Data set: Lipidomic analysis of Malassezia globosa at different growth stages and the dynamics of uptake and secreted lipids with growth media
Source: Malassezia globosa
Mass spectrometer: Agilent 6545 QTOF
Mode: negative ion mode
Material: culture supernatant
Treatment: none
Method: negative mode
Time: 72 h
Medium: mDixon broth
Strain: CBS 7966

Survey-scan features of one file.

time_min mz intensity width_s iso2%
0.91 444.275 3.6e3 3 -
0.91 293.179 3.0e3 3 -
0.91 139.007 2.8e3 3 -
0.91 495.298 2.5e3 2 -
0.92 325.186 8.3e3 3 11
0.92 339.201 5.3e3 3 22
0.92 265.149 3.3e3 3 -
0.92 747.489 2.8e3 2 24
0.92 185.119 1.2e4 2 -
0.92 158.012 3.0e3 9 -
0.93 492.298 5.6e4 2 8
0.93 173.119 8.7e3 2 -
0.93 479.322 7.1e3 4 -
0.93 468.979 3.3e3 4 -
0.93 450.291 3.2e3 3 -
0.93 329.235 5.1e4 2 4
0.94 476.303 1.0e4 3 -
0.94 430.297 9.5e3 2 -
0.94 355.231 2.7e3 3 -
0.96 506.314 1.6e4 2 8
0.96 423.276 5.4e3 3 -
0.96 491.316 4.2e3 4 -
0.97 955.628 4.4e3 2 -
0.97 165.979 3.2e3 2 -
0.98 448.311 4.9e5 4 -
0.98 562.304 9.1e3 9 -
0.98 919.604 8.0e3 9 21
0.98 493.317 4.7e3 2 -
0.98 257.176 3.9e3 3 -
0.98 898.627 1.9e5 2 -
0.98 450.314 5.3e4 2 -
0.98 900.632 1.4e4 2 -
0.98 512.307 1.0e4 3 -
0.98 905.609 6.5e3 3 -
0.98 536.322 3.7e3 6 -
0.98 924.621 3.6e3 3 -
0.98 494.312 3.6e3 3 -
0.98 484.284 3.5e3 3 -
0.99 895.606 7.5e3 4 -
1.01 476.303 3.1e4 2 -
1.01 925.618 2.4e4 2 24
1.01 405.267 4.0e5 3 5
1.01 811.538 4.2e4 2 18
1.01 854.580 2.0e4 2 19
1.01 508.329 1.2e4 2 -
1.01 957.643 7.1e3 2 21
1.01 882.575 4.5e3 2 -
1.01 441.243 3.2e3 2 -
1.01 326.198 2.6e3 3 -
1.02 451.272 6.1e4 2 -
1.02 452.303 7.9e3 2 -
1.03 187.134 3.4e4 3 -
1.03 435.276 1.6e4 3 5
1.03 141.129 5.2e3 4 -
1.03 644.437 6.1e3 3 -
1.03 588.323 4.0e3 4 -
1.03 561.322 3.1e3 5 -
1.03 714.464 2.6e3 8 -
1.04 474.303 2.6e3 6 -
1.04 898.630 4.9e5 3 12
1.04 449.313 4.8e5 4 4
1.04 448.395 1.0e5 2 -
1.04 546.276 1.6e4 3 11
1.04 760.485 8.0e3 4 -
1.04 546.206 5.9e3 3 81
1.04 904.613 4.8e3 4 -
1.04 436.280 4.3e3 4 -
1.04 548.233 2.9e3 4 21
1.05 897.629 5.0e5 4 -
1.05 448.422 8.8e4 3 -
1.05 511.304 3.3e4 4 -
1.05 905.609 2.0e4 3 20
1.05 774.500 1.0e4 4 22
1.05 788.517 6.3e3 4 20
1.05 923.619 5.1e3 4 -
1.05 513.310 2.6e3 3 -
1.06 761.489 4.0e3 3 -
1.06 534.307 2.9e3 5 -
1.07 448.315 5.0e5 5 -
1.07 564.314 5.8e3 5 -
1.07 1368.916 2.9e3 4 41
1.07 492.316 1.4e4 5 -
1.07 563.315 5.0e3 5 -
1.07 231.161 4.6e3 2 -
1.08 432.313 3.0e3 2 -
1.09 518.350 2.8e3 3 -
1.09 329.234 5.2e3 4 -
1.09 209.155 3.2e3 3 -
1.10 253.145 4.5e3 2 -
1.14 119.036 4.1e3 10 22
1.14 446.292 3.0e3 6 -
1.15 462.324 3.4e4 3 4
1.16 433.261 1.9e4 3 -
1.16 406.269 4.9e3 3 -
1.16 451.271 4.8e3 3 -
1.18 435.277 6.7e4 3 -
1.18 465.324 1.4e4 5 8
1.18 871.558 3.5e3 2 26
1.18 481.282 3.3e4 3 6
1.19 132.868 8.9e3 11 -
1.19 136.862 4.1e3 10 -
1.19 125.900 2.8e3 9 -
1.20 123.902 3.0e3 9 -
1.22 437.292 1.3e4 2 -
1.22 134.865 1.0e4 10 -
1.22 391.287 5.8e3 2 -
1.22 590.297 2.8e3 2 30
1.22 476.303 6.3e4 2 6
1.22 953.611 5.0e3 2 17
1.22 159.009 4.8e3 6 -
1.22 158.012 3.6e3 5 -
1.22 925.618 2.8e3 2 -
1.22 906.572 2.5e3 2 -
1.23 799.575 3.9e3 2 -
1.23 873.612 1.0e4 3 17
1.23 451.289 7.6e3 6 -
1.23 311.170 5.6e3 6 -
1.23 497.294 3.9e3 6 -
1.23 838.583 2.5e3 5 -
1.24 841.567 1.6e4 4 69
1.24 290.141 3.1e3 3 -
1.24 815.578 5.0e5 4 -
1.24 859.576 9.4e3 4 21
1.24 492.298 3.2e3 3 -
1.25 816.578 5.0e5 4 13
1.25 453.289 4.5e5 4 7
1.25 408.286 4.3e5 4 3
1.25 443.259 1.1e5 3 30
1.25 815.685 8.3e4 1 -
1.25 407.363 7.5e4 2 -
1.25 815.719 6.7e4 2 -
1.25 407.390 6.5e4 3 -
1.25 470.278 5.4e4 3 6
1.25 837.551 1.1e4 4 21
1.25 1231.844 5.2e3 3 37
1.25 505.180 3.5e3 3 81
1.25 505.254 3.0e3 3 -
1.25 265.149 2.8e3 7 -
1.25 858.580 2.7e3 3 -
1.25 462.324 9.5e3 3 -
1.25 325.185 8.0e3 5 -
1.25 701.465 6.3e3 3 19
1.25 719.458 4.3e3 5 20
1.25 479.283 3.1e3 5 -
1.25 853.524 2.5e3 4 29
1.26 407.288 5.0e5 5 -
1.26 521.276 5.3e3 4 -
1.26 339.201 5.0e3 5 -
1.26 840.569 4.1e3 4 -
1.27 293.178 7.4e3 4 -
1.27 733.474 4.9e3 4 -
1.27 567.283 3.4e3 4 -
1.27 747.489 3.1e3 5 -
1.28 884.592 1.5e5 2 16
1.28 537.290 3.1e3 2 -
1.28 476.304 2.9e5 3 5
1.28 539.299 3.0e4 2 9
1.28 512.280 8.9e3 3 38
1.28 158.012 4.3e3 4 -
1.28 906.572 3.9e3 3 24
1.28 133.009 2.9e3 3 -
1.29 953.613 8.1e4 2 23
1.29 590.298 7.6e3 3 -
1.29 430.298 3.4e3 3 -
1.29 788.480 3.3e3 3 -
1.29 139.007 3.1e3 3 -
1.29 592.309 3.0e3 2 -
1.29 925.617 2.7e3 3 36
1.29 1318.876 2.6e3 2 32
1.29 802.496 4.9e3 3 18
1.29 502.299 3.1e3 2 -
1.29 131.014 2.9e3 5 -
1.29 910.588 2.7e3 3 -
1.29 975.593 2.6e3 2 27
1.35 490.319 7.7e3 3 -
1.37 389.271 2.5e3 3 -
1.37 432.314 2.1e5 3 5
1.37 865.633 1.9e4 2 19
1.37 495.309 9.3e3 3 -
1.38 546.307 6.9e3 3 29
1.38 476.319 5.7e3 3 25
1.38 520.328 3.5e3 3 -
1.38 433.356 2.6e3 2 -
1.39 496.312 2.6e3 3 -
1.39 435.277 7.8e3 4 -
1.39 437.292 5.0e3 3 -
1.40 391.287 2.6e4 3 5
1.40 492.334 4.8e3 3 -
1.40 479.339 3.0e3 3 -
1.42 215.166 4.1e3 3 -
1.46 436.307 2.8e3 3 -
1.47 125.900 2.5e3 34 -
1.54 549.270 6.2e3 4 -
1.54 119.036 4.7e3 45 -
1.54 435.277 3.5e5 3 5
1.54 265.149 1.8e5 2 4
1.54 481.282 5.4e4 3 6
1.54 701.432 4.1e4 2 15
1.54 492.334 3.6e4 3 6
1.54 758.490 1.8e4 2 16
1.54 928.617 5.6e3 2 22
1.54 325.186 4.8e3 3 -
1.54 311.170 4.2e3 3 -
1.54 555.330 2.9e3 2 -
1.54 897.555 2.8e3 3 35
1.55 871.559 9.2e4 2 17
1.55 277.145 4.3e4 3 -
1.55 713.428 1.2e4 3 16
1.55 479.284 5.4e3 3 -
1.55 893.540 5.3e3 3 23
1.55 339.201 3.1e3 4 -
1.55 471.253 1.4e4 3 35
1.55 498.272 1.0e4 3 5
1.55 313.239 2.6e3 3 -
1.55 1186.150 2.5e3 3 -
1.64 136.862 4.9e3 37 -
1.66 134.865 1.1e4 256 -
1.67 982.990 2.7e3 16 -
1.70 170.833 2.6e3 37 -
1.74 508.329 3.5e3 3 -
1.74 248.972 3.4e3 46 -
1.75 389.271 1.3e4 4 6
1.78 451.308 9.7e3 3 8
1.86 437.293 1.2e5 3 4
1.86 391.287 5.4e4 3 4
1.86 325.185 3.1e3 3 -
1.87 783.579 1.3e4 2 13
1.87 435.293 2.5e3 3 -
1.91 465.287 3.0e3 4 -
2.00 313.239 4.2e3 4 -
2.01 265.149 7.7e3 5 -
2.01 309.175 7.0e3 4 -
2.01 471.271 2.9e3 5 -
2.01 311.170 2.8e4 4 6
2.01 339.201 2.2e4 4 -
2.01 463.289 4.1e3 5 -
2.01 479.301 3.2e3 6 -
2.01 489.304 2.7e3 4 -
2.02 454.282 1.2e4 3 7
2.02 139.007 3.7e3 4 -
2.02 821.535 3.2e3 4 -
2.03 391.290 5.0e5 5 -
2.03 392.291 3.6e5 4 2
2.03 437.293 2.4e5 3 5
2.03 427.264 5.3e4 4 34
2.03 435.294 1.6e4 5 -
2.03 1183.859 1.0e4 3 35
2.03 808.579 8.3e3 3 -
2.03 827.587 7.9e3 3 18
2.03 717.479 7.3e3 4 21
2.03 703.463 6.2e3 4 -
2.03 505.281 3.4e3 5 -
2.03 480.302 3.0e3 5 -
2.03 506.297 2.8e3 3 -
2.03 498.289 2.5e3 4 -
2.03 783.583 4.9e5 3 25
2.03 809.577 3.8e4 3 23
2.03 805.561 1.2e4 4 16
2.03 293.180 6.2e3 5 -
2.03 297.154 5.3e3 4 -
2.03 340.205 5.1e3 4 -
2.03 579.298 5.0e3 3 20
2.03 551.288 4.7e3 4 -
2.03 434.297 4.4e3 5 -
2.03 505.296 3.4e3 4 -
2.03 578.301 3.4e3 3 -
2.03 393.331 2.8e3 3 -
2.04 325.185 3.4e4 4 8
2.04 813.590 8.9e3 3 19
2.04 481.299 6.0e3 4 -
2.04 421.228 3.7e3 5 -
2.04 476.302 3.2e3 4 59
2.04 550.292 3.1e3 4 -
2.04 507.295 2.8e3 4 -
2.04 467.303 1.3e4 3 8
2.04 838.585 3.3e3 3 33
2.04 337.206 3.2e3 4 -
2.05 731.495 4.8e3 4 -
2.05 704.467 3.2e3 4 -
2.05 381.233 2.6e3 5 -
2.09 460.308 5.3e3 3 10
2.11 430.298 5.9e3 7 -
2.12 315.255 3.0e3 4 -
2.15 431.301 2.5e3 3 -
2.22 334.240 5.8e3 3 -
2.24 358.240 3.2e3 3 -
2.29 132.868 1.1e4 241 -
2.47 283.265 4.6e3 117 -
2.53 125.900 3.1e3 15 -
2.54 123.902 3.8e3 102 -
2.55 310.240 4.6e3 4 -
2.56 591.356 1.9e4 4 8
2.61 982.990 3.1e3 96 -
2.72 854.580 3.7e3 3 23
2.72 251.202 2.8e3 4 -
2.79 465.287 4.9e3 3 -
2.87 298.240 2.7e3 3 -
2.87 419.282 5.5e4 4 5
3.02 336.256 2.1e4 3 6
3.05 360.256 4.0e3 3 -
3.31 324.256 2.7e3 3 -
3.35 291.198 2.7e3 3 -
3.45 172.830 2.9e3 18 -
3.58 435.313 2.5e3 4 -
3.74 312.256 8.6e4 4 3
3.75 112.986 1.1e4 5 -
3.82 133.009 2.8e3 5 -
3.89 170.833 3.6e3 59 -
4.04 1033.988 8.7e4 76 -
4.09 1034.991 1.8e4 76 -
4.10 271.229 2.0e4 5 4
4.24 338.271 6.1e4 4 3
4.45 326.272 3.1e3 4 -
4.46 338.271 4.2e3 5 -
4.48 271.228 4.7e3 4 -
4.58 838.586 3.6e3 4 25
4.67 297.244 5.0e3 5 -
4.78 838.585 4.0e3 4 -
4.79 326.271 2.9e3 4 -
4.87 297.245 3.0e3 6 -
4.87 1034.990 1.9e4 80 -
5.19 285.245 3.9e3 5 -
5.27 797.559 3.1e3 4 27
5.31 301.218 2.9e3 3 -
5.51 1033.988 8.6e4 80 -
5.58 168.836 3.2e3 33 -
5.81 119.036 5.0e3 17 -
5.91 340.287 3.9e4 4 4
6.13 339.234 7.8e3 4 7
6.19 327.234 2.7e3 4 -
6.25 299.260 2.4e4 4 -
6.25 413.272 3.3e3 4 -
6.33 203.016 4.2e3 54 -
6.38 202.019 4.0e3 37 -
6.43 325.186 5.1e3 5 -
6.43 311.170 4.0e3 5 -
6.43 339.202 5.1e3 4 -
6.48 303.234 1.0e4 3 -
6.49 170.833 3.4e3 21 -
6.54 299.260 4.2e3 3 -
6.58 822.591 6.9e3 3 18
6.66 279.234 1.2e4 3 -
6.71 329.250 2.9e3 4 -
6.80 159.009 1.2e4 77 -
6.83 203.016 4.9e3 50 -
6.90 130.017 4.9e3 50 -
6.91 982.990 3.0e3 38 -
6.92 1033.988 8.3e4 103 -
6.98 205.014 6.2e3 50 -
6.99 130.996 5.4e3 46 -
6.99 781.564 4.6e3 3 21
7.01 131.014 6.5e3 51 -
7.14 175.003 3.4e3 20 -
7.23 204.018 4.7e3 50 -
7.23 202.019 4.3e3 50 -
7.24 174.007 3.0e3 13 -
7.26 158.012 9.5e3 51 -
7.26 157.015 3.1e3 38 -
7.27 487.310 3.8e3 29 20
7.27 130.000 2.9e3 27 -
7.31 382.333 3.0e3 2 -
7.31 417.324 2.8e3 5 -
7.32 745.612 3.3e3 4 -
7.32 339.201 1.0e4 3 5
7.32 311.170 9.6e3 3 5
7.32 437.311 4.4e3 3 -
7.32 409.280 3.8e3 3 -
7.32 305.250 3.7e3 3 -
7.32 421.228 2.5e3 3 -
7.33 255.234 1.8e5 3 2
7.33 325.185 1.7e4 3 -
7.33 293.179 6.7e3 3 -
7.33 415.251 6.2e3 3 18
7.33 423.296 5.0e3 3 -
7.33 414.254 4.6e3 2 -
7.34 387.239 4.2e3 2 -
7.34 511.476 3.0e3 3 -
7.34 265.149 2.7e3 3 -
7.35 239.060 3.2e3 4 -
7.41 175.003 3.5e3 7 -
7.42 130.000 2.6e3 8 -
7.43 202.019 4.3e3 9 -
7.45 159.009 1.0e4 10 -
7.45 486.313 2.5e3 9 -
7.46 487.310 4.6e3 9 -
7.47 131.014 6.2e3 9 -
7.47 158.012 9.6e3 8 -
7.47 205.014 5.2e3 9 -
7.47 203.016 4.5e3 9 -
7.47 130.017 4.4e3 10 -
7.47 132.868 2.8e3 10 -
7.49 204.018 4.0e3 9 -
7.50 130.996 4.8e3 9 -
7.54 313.079 4.4e3 3 26
7.54 293.178 2.7e3 3 -
7.54 281.250 1.3e5 3 -
7.54 325.186 4.0e3 3 -
7.54 223.028 2.6e3 3 -
7.54 239.060 2.5e3 3 -
7.55 441.267 3.5e3 4 -
